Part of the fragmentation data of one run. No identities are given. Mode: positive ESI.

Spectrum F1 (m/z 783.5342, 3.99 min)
m/z height
185.1316 289
227.1784 284
298.2147 999
299.2173 153
340.2617 173
383.3033 150
397.2849 174
411.2993 882
412.3021 182
482.3695 133
496.3849 109
510.3675 295
524.3826 602
525.3864 210
623.4507 356
624.4500 165
694.4849 161
783.5319 162

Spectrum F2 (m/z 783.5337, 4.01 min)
m/z height
86.1021 93
185.1337 170
227.1792 208
298.2150 811
299.2206 165
340.2605 171
383.3025 135
397.2820 122
411.2977 999
412.2993 135
510.3648 232
511.3711 94
524.3800 480
525.3824 179
581.4088 98
623.4466 195
624.4504 118
694.4812 159

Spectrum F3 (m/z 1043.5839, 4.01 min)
m/z height
200.1423 35
245.1156 999
246.1194 85
342.1809 64
355.1605 45
373.1756 78
455.2667 53
456.2708 33
472.2948 52
583.3249 249
584.3289 103
638.3541 47
827.4308 279
828.4310 225
829.4263 41
865.4871 66
1032.6106 69
1033.6086 55

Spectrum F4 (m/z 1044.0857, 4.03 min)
m/z height
209.0949 45
245.1158 999
246.1218 127
342.1845 76
355.1638 83
373.1733 67
455.2697 72
472.2961 69
486.2679 45
583.3242 296
584.3290 92
638.3474 56
827.4296 383
828.4354 140
829.4404 58
865.4796 50
1032.6204 66
1033.6201 56

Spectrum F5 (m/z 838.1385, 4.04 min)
m/z height
70.0723 117
245.1155 999
246.1211 141
296.2000 86
340.1631 197
342.1829 174
453.2485 135
454.2522 78
455.2601 87
555.3263 86
583.3244 361
584.3222 144
638.3510 108
653.3677 183
654.3737 92
682.3920 79
827.4315 142
828.4383 79

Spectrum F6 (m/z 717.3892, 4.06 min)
m/z height
70.0725 108
169.1386 378
229.1585 89
244.1332 171
245.1173 999
253.2321 145
310.1408 183
342.1832 208
381.2167 181
409.2081 389
410.2116 160
455.2627 202
480.2790 157
508.2758 319
509.2849 104
583.3231 388
584.3286 87
607.3423 99

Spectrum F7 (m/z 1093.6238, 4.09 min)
m/z height
227.1066 232
229.1259 70
326.1721 48
344.1830 999
345.1885 157
346.1882 45
454.2277 52
455.2634 53
472.2430 100
583.3273 250
584.3288 98
638.3471 79
764.4338 45
866.4667 44
926.5007 428
927.4973 205
928.5136 72
1032.6085 51

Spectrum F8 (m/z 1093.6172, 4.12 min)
m/z height
227.1047 165
229.1184 58
247.1322 68
342.1862 46
344.1841 999
345.1849 129
454.2275 75
455.2697 59
472.2408 76
583.3249 167
584.3272 69
638.3505 90
834.4685 37
865.4692 63
926.5018 362
927.5004 253
928.5125 55
1032.6028 50

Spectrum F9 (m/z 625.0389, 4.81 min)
m/z height
475.9950 22
477.9904 40
540.0063 105
558.0166 37
622.0291 999
623.0318 187

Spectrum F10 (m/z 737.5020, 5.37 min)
m/z height
737.5022 999

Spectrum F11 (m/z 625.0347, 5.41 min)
m/z height
393.9728 20
475.9944 23
477.9899 38
540.0065 104
558.0166 39
622.0292 999
623.0320 183

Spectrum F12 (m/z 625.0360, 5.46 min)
m/z height
393.9723 21
475.9942 21
477.9898 36
540.0063 102
558.0172 37
622.0295 999
623.0327 176

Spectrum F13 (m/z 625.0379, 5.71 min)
m/z height
393.9727 21
475.9947 23
477.9909 42
540.0069 101
558.0172 38
622.0296 999
623.0323 185

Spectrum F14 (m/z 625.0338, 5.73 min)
m/z height
475.9954 23
477.9904 38
540.0070 106
558.0178 33
622.0292 999
623.0321 190

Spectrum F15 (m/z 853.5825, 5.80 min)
m/z height
808.0033 24
853.5864 999

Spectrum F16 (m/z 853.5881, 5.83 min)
m/z height
853.5875 999

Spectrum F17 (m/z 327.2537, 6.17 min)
m/z height
95.0217 55
327.2531 999

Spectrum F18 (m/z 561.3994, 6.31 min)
m/z height
559.5219 103
561.3994 999

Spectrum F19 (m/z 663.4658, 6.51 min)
m/z height
495.2634 36
551.3331 24
607.3827 29
663.4672 999

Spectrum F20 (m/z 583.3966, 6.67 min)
m/z height
117.0960 29
123.1199 27
175.1371 34
311.2945 48
368.3557 221
369.3604 45
394.3696 25
558.0245 29
583.3958 999

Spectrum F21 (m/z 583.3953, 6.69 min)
m/z height
102.0984 24
117.0950 53
123.1204 27
311.2985 88
368.3561 170
369.3562 70
558.0179 58
583.3947 999

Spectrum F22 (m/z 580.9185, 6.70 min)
m/z height
117.0964 173
123.1224 227
311.2971 175
368.3573 999
369.3613 369

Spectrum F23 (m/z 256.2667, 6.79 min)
m/z height
88.0811 112
102.0952 62
115.9684 79
116.1100 54
256.2668 999

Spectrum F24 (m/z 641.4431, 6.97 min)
m/z height
175.1364 51
641.4382 999

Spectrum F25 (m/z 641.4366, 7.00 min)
m/z height
117.0962 30
175.1359 26
641.4379 999

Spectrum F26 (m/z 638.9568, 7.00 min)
m/z height
81.0384 280
117.0962 999
175.1399 837
233.1790 450

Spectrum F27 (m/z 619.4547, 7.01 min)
m/z height
289.9471 57
290.9309 33
291.9447 39
331.9559 96
351.9622 74
353.9564 46
393.9726 192
395.9690 53
413.9789 128
415.9741 130
455.9891 169
457.9846 65
475.9957 220
477.9894 361
540.0068 999
541.0103 94
558.0175 360
559.0212 36

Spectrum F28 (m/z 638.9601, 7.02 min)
m/z height
117.0966 999
175.1396 709
233.1807 518
371.2440 771
389.2646 564

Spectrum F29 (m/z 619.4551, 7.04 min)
m/z height
289.9456 62
290.9305 35
291.9419 38
331.9556 96
351.9605 76
353.9554 45
373.9667 38
393.9726 206
413.9788 139
415.9741 142
455.9895 197
457.9821 58
475.9947 233
477.9909 392
478.9867 37
540.0071 999
541.0092 91
558.0177 353

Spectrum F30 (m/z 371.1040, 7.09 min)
m/z height
73.0536 177
91.0629 123
149.0503 94
167.0590 136
225.0494 53
267.0005 200
268.0070 56
268.9862 204
281.0535 105
283.0329 113
285.0137 999
286.0121 190
287.0116 97
299.0650 370
300.0645 120
303.0227 95
355.0729 101
368.4276 51

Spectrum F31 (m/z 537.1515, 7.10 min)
m/z height
73.0539 158
223.0668 580
224.0680 100
225.0468 335
267.0030 126
281.0530 115
282.2823 554
283.2884 100
285.0125 656
286.0105 136
287.0089 118
299.0640 614
299.3072 101
300.0638 164
355.0723 999
356.0717 394
357.0714 228
371.1035 137

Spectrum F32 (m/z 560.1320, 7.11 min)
m/z height
223.0684 115
224.0679 151
225.0599 185
226.0653 61
227.0429 48
286.0107 85
287.0097 53
300.0647 61
301.0623 138
302.0698 80
355.0750 49
356.0687 58
357.0678 144
358.0745 186
359.0724 52
560.1325 999

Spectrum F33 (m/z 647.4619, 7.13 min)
m/z height
117.0981 18
147.1234 24
189.1698 35
291.1182 40
347.1810 91
348.1846 25
385.2325 20
403.2389 19
441.2968 143
442.2979 31
591.4011 22
592.4007 30
647.4616 999

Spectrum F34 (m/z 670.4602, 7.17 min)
m/z height
117.0954 41
157.1064 15
175.1362 25
186.1283 30
215.1522 16
233.1770 23
667.4533 29
667.8035 41
668.1199 15
668.4553 15
670.4577 999

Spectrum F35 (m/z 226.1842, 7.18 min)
m/z height
67.0616 268
79.0603 481
81.0758 775
91.0604 383
93.0752 543
95.0908 999
97.0699 195
105.0510 169
105.0760 418
107.0915 511
109.1067 232
119.0896 153
121.1054 345
131.0901 599
145.1057 272
147.1209 282
149.1373 197
173.1380 362

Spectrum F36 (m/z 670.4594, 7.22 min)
m/z height
117.0948 30
233.1774 24
331.2085 18
355.0652 15
667.4713 16
667.7465 13
670.4592 999

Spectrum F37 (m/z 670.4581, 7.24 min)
m/z height
87.0483 26
117.0959 65
175.1360 34
447.2939 21
621.4189 34
622.0372 35
667.4539 31
670.4587 999

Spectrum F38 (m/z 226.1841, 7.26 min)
m/z height
67.0611 208
79.0603 328
81.0761 679
91.0598 291
93.0747 376
95.0550 121
95.0911 999
97.0707 190
105.0503 171
105.0752 146
107.0910 364
109.1065 301
116.9784 140
121.1066 132
131.0911 360
145.1049 124
149.1386 114
173.1378 182

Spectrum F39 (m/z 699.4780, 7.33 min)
m/z height
117.0964 19
175.1395 56
233.1798 27
291.2219 16
355.0701 21
699.4811 999

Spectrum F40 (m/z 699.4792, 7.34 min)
m/z height
117.0951 47
175.1377 26
223.0690 11
233.1791 24
255.1622 13
311.2986 9
313.2003 12
389.2550 15
699.4791 999

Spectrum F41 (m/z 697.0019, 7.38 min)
m/z height
117.0944 870
175.1362 999
186.1262 224
215.1503 266
233.1776 261
255.1575 203
313.2034 216
447.2964 235
505.3293 214
545.3534 219

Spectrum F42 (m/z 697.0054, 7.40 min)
m/z height
117.0970 658
175.1373 999
186.1255 607
233.1797 458
447.2941 434
563.3755 495
621.4273 392

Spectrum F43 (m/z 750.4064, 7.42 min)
m/z height
709.3829 999
710.3107 35
710.3856 451
711.2759 23
711.3837 465
712.3126 30
712.3837 202
713.3956 23
747.4911 24

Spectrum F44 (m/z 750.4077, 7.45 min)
m/z height
693.3573 33
709.3815 999
710.3813 526
711.3821 541
712.3848 182

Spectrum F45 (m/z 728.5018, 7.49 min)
m/z height
117.0955 42
175.1384 52
685.4385 31
728.5017 999

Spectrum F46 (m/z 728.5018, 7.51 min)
m/z height
115.0793 17
117.0963 49
118.0999 10
175.1363 39
186.1287 9
233.1751 10
255.1647 11
331.1949 10
429.2810 9
685.4366 26
728.5012 999

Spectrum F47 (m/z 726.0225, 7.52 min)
m/z height
117.0967 999
175.1371 893
186.1304 525
233.1802 581
291.2224 166
429.2777 192
685.4557 207

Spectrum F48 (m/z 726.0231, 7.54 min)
m/z height
81.0384 171
117.0962 999
118.1016 169
157.1068 223
175.1361 825
186.1283 205
215.1509 156
233.1777 580
291.2198 212
313.1992 283
331.2146 122
389.2500 158
487.3372 149
563.3864 134
679.4655 141

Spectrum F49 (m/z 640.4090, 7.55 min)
m/z height
617.4125 68
640.4100 999

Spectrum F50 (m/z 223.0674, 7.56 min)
m/z height
73.0536 103
169.0390 209
191.0045 668
193.0019 105
207.0370 542
208.0387 127
209.0154 999
210.0131 165

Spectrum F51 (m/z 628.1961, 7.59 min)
m/z height
73.0531 82
223.0672 572
224.0686 106
225.0478 268
281.0544 131
285.0129 397
286.0138 93
297.0861 101
299.0648 531
300.0650 174
355.0725 999
356.0738 371
357.0699 197
359.0314 249
360.0318 92
371.1038 237
372.1031 85
429.0905 82

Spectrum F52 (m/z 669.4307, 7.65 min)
m/z height
87.0499 59
125.1018 35
227.1281 33
284.8183 42
646.4230 35
646.9312 41
669.4323 999

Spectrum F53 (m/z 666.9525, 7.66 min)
m/z height
87.0502 999
117.0962 316
200.1276 270
203.1281 378
311.3015 288
646.4188 291
646.9346 402
665.4371 274

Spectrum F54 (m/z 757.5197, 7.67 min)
m/z height
117.0968 77
175.1399 51
186.1279 29
233.1827 41
291.2177 22
713.3868 28
757.5228 999

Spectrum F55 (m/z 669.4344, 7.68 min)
m/z height
87.0511 75
117.0939 74
175.1383 33
417.2544 38
622.0260 35
646.4321 53
647.4304 36
667.4631 43
667.7936 38
669.4308 999

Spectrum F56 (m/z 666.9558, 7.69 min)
m/z height
87.0501 999
117.0949 539
175.1391 585
439.2065 400
622.0225 534
646.4254 428
646.9291 364
665.4188 373

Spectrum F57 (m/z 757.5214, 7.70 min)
m/z height
117.0956 73
175.1355 47
186.1279 32
215.1450 9
233.1820 17
291.2192 13
313.2018 13
314.2170 9
371.2487 10
389.2547 10
447.2994 12
713.3945 12
737.4946 12
757.5221 999

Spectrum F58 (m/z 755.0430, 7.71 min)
m/z height
81.0368 118
99.0871 68
115.0806 104
117.0959 583
157.1100 64
175.1375 510
186.1267 206
215.1475 101
233.1793 296
291.2166 95
371.2429 93
389.2537 96
429.2814 72
710.3824 522
711.3799 999
712.3846 613
713.3856 64
737.4929 69

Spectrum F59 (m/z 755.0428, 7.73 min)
m/z height
87.0518 75
99.0863 119
101.1004 77
115.0818 75
117.0967 538
118.0998 98
175.1357 468
186.1258 293
215.1496 168
233.1785 264
291.2196 68
313.2002 116
621.4171 72
679.4562 82
710.3881 472
711.3783 999
712.3890 592
713.3789 152

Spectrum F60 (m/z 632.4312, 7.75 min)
m/z height
223.0684 92
224.0686 30
225.0444 70
285.0119 113
286.0131 76
287.0109 52
299.0622 63
300.0670 64
301.0627 74
355.0692 55
356.0747 122
357.0725 145
358.0662 43
359.0324 33
361.0329 30
371.0963 30
373.1017 36
632.4320 999

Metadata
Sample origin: Staphylococcus aureus
Instrument: maXis
Preparation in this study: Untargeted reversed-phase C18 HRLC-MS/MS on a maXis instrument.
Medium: CA-MHB
Method: RP-C18 untargeted HRLC-MS/MS, maXis
Data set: UCSD U01 iARM Set01 COM01 CA-MHB Metabolomics Untargeted RP-C18
